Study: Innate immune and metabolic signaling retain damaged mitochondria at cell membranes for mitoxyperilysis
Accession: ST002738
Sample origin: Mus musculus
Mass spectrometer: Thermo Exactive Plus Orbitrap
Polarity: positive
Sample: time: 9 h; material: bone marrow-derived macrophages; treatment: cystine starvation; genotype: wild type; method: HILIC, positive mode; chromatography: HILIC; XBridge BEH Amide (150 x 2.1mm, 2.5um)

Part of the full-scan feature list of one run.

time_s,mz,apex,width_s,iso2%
937,740.4882,5.3e5,11,-
937,234.0267,4.9e5,18,-
937,671.0098,4.3e5,11,-
937,863.0407,3.5e5,9,-
940,149.9996,2.9e6,9,-
940,126.0219,2.5e6,9,-
940,791.9885,2.5e6,7,-
940,555.9557,2.3e6,11,-
940,473.9531,2.1e6,11,-
940,309.9467,2.0e6,11,-
940,873.9915,1.9e6,11,-
940,637.9580,1.8e6,11,-
940,391.9498,1.7e6,11,-
940,785.0059,1.6e6,9,-
940,711.5082,1.6e6,13,-
940,867.0085,1.5e6,9,-
940,170.9851,1.5e6,9,-
940,703.0034,1.5e6,9,-
940,801.9637,1.5e6,11,-
940,211.0122,1.2e6,9,-
940,373.0408,1.1e6,9,-
940,670.5079,1.1e6,16,-
940,420.0143,1.0e6,9,-
940,455.0441,9.5e5,9,-
940,557.9525,8.8e5,9,-
940,883.9665,7.9e5,11,-
940,319.9755,7.7e5,9,-
940,170.9828,7.2e5,9,-
940,639.9549,6.8e5,7,-
940,803.9600,6.6e5,9,-
940,753.0101,6.2e5,13,-
940,781.4878,6.1e5,9,-
940,565.9841,6.1e5,9,-
940,311.9439,6.0e5,9,-
940,629.5056,5.8e5,9,-
940,334.9912,5.6e5,11,-
940,658.4855,4.8e5,9,-
940,184.1024,3.7e5,56,-
940,885.9635,3.7e5,9,-
940,252.9880,2.7e5,9,-
942,793.5107,2.5e6,13,-
942,834.5127,2.2e6,13,-
942,875.5135,1.9e6,13,-
942,752.5088,1.8e6,13,-
942,835.0148,1.0e6,13,-
942,794.0116,9.5e5,11,-
942,822.4903,5.7e5,11,-
942,712.0105,5.2e5,11,-
942,699.4851,5.1e5,11,-
944,80.9478,3.1e6,18,-
944,365.1924,2.1e6,178,-
944,441.2966,1.7e6,175,-
944,278.9532,1.5e6,58,-
944,187.1213,1.2e6,200,-
944,197.0007,7.2e5,58,-
944,499.9828,3.3e5,36,-
946,390.1101,2.2e6,16,-
946,472.1135,1.9e6,9,-
946,524.9624,1.2e6,25,-
946,554.1160,9.4e5,9,-
946,819.9767,8.8e5,25,-
946,513.1270,4.3e5,27,-
946,196.9506,3.2e5,52,-
946,157.0834,2.7e5,7,-
946,777.9693,2.7e5,20,-
946,98.0335,2.3e5,11,-
949,488.0461,3.3e6,9,-
949,406.0428,2.5e6,9,-
949,652.0511,2.1e6,9,-
949,734.0539,1.7e6,9,-
949,748.9910,1.6e6,27,-
949,707.9907,1.1e6,27,-
949,242.0370,1.0e6,9,-
949,816.0564,9.7e5,9,-
949,872.4968,7.7e5,25,-
949,268.8829,7.7e5,27,-
949,213.1095,6.2e5,81,-
949,898.0591,5.9e5,9,-
949,185.0487,5.1e5,25,-
949,104.9639,4.5e5,36,-
949,284.9714,4.1e5,25,-
949,639.0134,3.6e5,21,-
949,832.4968,3.2e5,16,-
949,354.0082,2.3e5,23,-
949,417.9794,2.3e5,23,-
951,830.9948,1.7e6,27,-
951,789.9929,1.4e6,29,-
951,106.9964,9.9e5,61,-
951,746.9991,9.0e5,27,-
951,606.9650,7.8e5,29,-
951,688.9669,7.7e5,23,-
951,110.0200,5.9e5,22,-
951,682.0187,5.7e5,25,-
951,708.4917,4.8e5,25,-
951,791.4937,3.4e5,16,-
951,795.5091,2.4e5,16,-
951,456.9650,2.2e5,18,-
953,211.1051,1.2e6,9,-
953,666.9896,1.2e6,25,-
953,386.1265,8.7e5,9,-
953,397.0924,8.4e5,18,-
953,561.0982,6.8e5,11,-
953,754.0056,4.9e5,23,-
953,272.0052,4.4e5,52,-
953,479.0955,4.1e5,16,-
953,632.1352,3.7e5,14,-
953,268.9515,3.2e5,14,-
953,725.1029,2.9e5,14,-
953,185.0881,2.4e5,23,-
953,223.0937,2.3e5,25,-
955,679.5128,1.4e6,27,-
955,315.0895,9.3e5,11,-
955,269.1152,6.5e5,18,-
955,643.1011,6.1e5,16,-
955,185.1818,4.6e5,25,-
955,185.0493,4.1e5,16,-
955,185.1416,3.0e5,20,-
955,626.4881,2.8e5,16,-
955,105.0036,2.8e5,9,-
955,447.0192,2.7e5,14,-
955,139.1229,2.1e5,14,-
958,871.9952,1.5e6,25,-
958,638.5122,7.6e5,25,-
958,770.9689,6.6e5,25,-
958,442.2999,5.5e5,88,-
958,795.0072,4.0e5,23,-
958,750.4916,2.7e5,16,-
958,157.9745,2.2e5,14,-
960,720.5146,2.4e6,27,-
960,277.0887,1.2e6,9,-
960,577.0448,1.1e6,11,-
960,495.0426,7.5e5,7,-
960,203.0524,6.8e5,23,-
960,741.0499,6.6e5,11,-
960,584.9825,6.4e5,25,-
960,659.0472,6.4e5,14,-
960,543.9821,5.5e5,14,-
960,413.0391,5.3e5,11,-
960,391.0573,3.5e5,9,-
960,152.9483,2.7e5,16,-
960,90.6390,2.6e5,20,-
960,526.9630,2.5e5,21,-
960,274.1055,2.2e5,27,-
960,237.1093,2.2e5,23,-
962,761.5152,3.0e6,25,-
962,638.0105,2.3e6,25,-
962,353.0046,1.9e6,56,-
962,877.0094,6.6e5,14,-
962,713.0050,5.0e5,14,-
962,636.9739,4.1e5,16,-
962,667.4910,3.9e5,23,-
962,241.1155,3.6e5,11,-
962,221.1144,2.6e5,9,-
962,123.0027,2.3e5,9,-
962,581.9849,2.2e5,20,-
965,345.1000,8.2e5,11,-
965,269.1135,7.5e5,27,-
965,790.9928,7.1e5,25,-
965,185.1807,5.1e5,72,-
965,105.0206,4.5e5,23,-
965,677.9749,4.3e5,23,-
965,427.1032,3.9e5,9,-
965,509.1062,3.6e5,9,-
965,128.9534,3.0e5,9,-
965,187.0627,3.0e5,27,-
965,433.2406,2.2e5,18,-
965,271.9723,2.2e5,14,-
967,140.0681,1.5e6,20,-
969,686.0468,2.9e6,11,-
969,850.0519,2.7e6,20,-
969,891.0538,2.6e6,18,-
969,898.0896,2.0e6,7,-
969,809.5529,1.8e6,20,-
969,768.5509,1.6e6,20,-
969,727.5504,1.5e6,20,-
969,645.0464,1.2e6,18,-
969,604.0454,7.4e5,20,-
969,66.2486,5.3e5,13,-
969,633.0574,4.8e5,11,-
969,674.0231,3.3e5,18,-
971,816.0870,3.1e6,15,-
971,775.5865,2.0e6,7,-
971,734.5859,1.6e6,18,-
971,652.5836,1.6e6,11,-
971,742.1218,1.4e6,11,-
971,423.0307,1.3e6,13,-
971,91.6219,1.2e6,13,-
971,505.0341,1.1e6,13,-
971,857.5893,9.7e5,13,-
971,587.0367,9.3e5,9,-
971,570.0795,8.2e5,11,-
971,669.0390,7.6e5,9,-
971,281.0534,7.1e5,15,-
971,865.6263,4.5e5,11,-
971,833.0442,4.1e5,13,-
971,257.1719,3.8e5,31,-
971,589.0336,3.7e5,13,-
971,845.0637,2.8e5,13,-
973,577.1152,2.8e6,11,-
973,284.0688,2.6e6,11,-
